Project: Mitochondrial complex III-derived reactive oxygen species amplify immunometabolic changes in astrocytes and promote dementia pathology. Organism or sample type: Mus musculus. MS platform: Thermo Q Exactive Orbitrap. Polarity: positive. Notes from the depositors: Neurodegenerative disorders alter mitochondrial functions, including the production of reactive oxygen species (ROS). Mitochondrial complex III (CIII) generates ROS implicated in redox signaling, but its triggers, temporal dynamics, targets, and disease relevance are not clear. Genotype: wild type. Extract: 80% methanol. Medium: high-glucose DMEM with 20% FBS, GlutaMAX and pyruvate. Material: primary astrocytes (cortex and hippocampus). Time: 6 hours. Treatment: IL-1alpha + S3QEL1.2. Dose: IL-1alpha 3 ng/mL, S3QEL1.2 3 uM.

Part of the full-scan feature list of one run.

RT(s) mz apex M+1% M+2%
880 505.974 2.4e5 9 -
880 701.913 8.6e4 - -
880 625.920 6.6e4 - -
880 527.941 5.3e4 - -
882 365.049 9.0e4 - -
882 723.893 5.8e4 - -
882 527.956 3.6e4 - -
882 438.855 3.0e4 - -
883 115.087 3.4e5 5 -
883 310.008 1.2e5 - -
883 292.982 4.3e4 - -
884 314.963 4.7e4 - -
884 176.994 3.0e4 - -
885 264.053 4.2e4 - -
887 189.134 6.8e4 - -
888 256.030 4.8e4 - -
888 356.956 2.7e4 - -
889 316.051 3.1e5 18 13
889 297.056 1.9e5 18 14
889 251.160 1.4e5 - -
889 275.024 1.1e5 - -
889 207.081 2.7e4 - -
891 354.006 1.4e5 22 13
891 410.957 8.0e4 - -
891 297.006 6.0e4 - -
891 334.962 3.1e4 - -
891 508.934 2.9e4 - -
891 230.990 2.9e4 - -
892 236.998 2.5e5 7 -
892 432.939 6.9e4 - -
892 375.988 4.2e4 - -
892 530.916 2.9e4 - -
893 414.884 8.2e4 - -
895 261.121 3.7e4 - -
896 379.915 7.2e4 - -
896 161.121 4.4e4 - -
896 857.369 2.8e4 - -
897 357.933 1.0e5 - -
897 163.108 5.5e4 - -
897 222.055 3.5e4 - -
898 714.642 4.7e4 - -
898 779.426 3.2e4 - -
901 181.028 7.7e4 - -
901 460.836 4.6e4 - -
904 714.808 4.5e4 - -
904 306.075 4.1e4 - -
904 714.725 3.9e4 - -
905 183.110 3.3e5 8 5
905 162.125 6.9e4 - -
905 436.866 4.5e4 - -
905 401.046 2.9e4 - -
906 300.891 8.7e4 - -
906 380.857 8.5e4 - -
906 340.063 7.7e4 - -
906 779.517 3.3e4 - -
908 300.983 1.1e5 - -
908 458.847 4.8e4 - -
908 218.150 3.5e4 - -
909 240.925 1.1e5 - -
909 446.083 7.0e4 - -
910 857.470 3.7e4 - -
911 424.101 3.2e5 16 -
911 434.985 2.1e5 10 -
911 262.906 1.7e5 - -
911 164.930 1.3e5 - -
911 452.011 8.4e4 - -
911 322.965 4.5e4 - -
911 779.609 4.2e4 - -
911 360.883 3.2e4 - -
911 779.700 3.0e4 - -
913 183.974 1.6e5 - -
913 456.966 7.9e4 - -
913 243.983 7.1e4 - -
913 456.858 3.1e4 - -
913 714.892 2.9e4 - -
914 337.933 3.1e4 - -
915 220.925 5.5e4 - -
915 128.953 4.1e4 - -
917 372.035 8.0e4 - -
917 266.966 6.7e4 - -
917 412.894 5.1e4 - -
918 313.933 3.2e4 - -
918 284.959 2.8e4 - -
919 466.112 6.6e4 - -
919 331.944 4.1e4 - -
919 355.944 3.3e4 - -
921 567.963 5.9e4 - -
921 487.213 4.2e4 - -
922 562.993 1.1e5 17 -
922 741.919 7.2e4 27 23
922 581.003 6.9e4 26 -
922 763.901 5.3e4 - -
922 714.558 3.8e4 - -
923 563.977 2.7e5 24 18
923 545.981 2.3e5 10 -
923 643.942 1.8e5 29 17
923 586.993 1.3e5 25 19
923 665.924 6.8e4 28 -
925 118.082 5.6e4 - -
926 585.959 3.5e4 - -
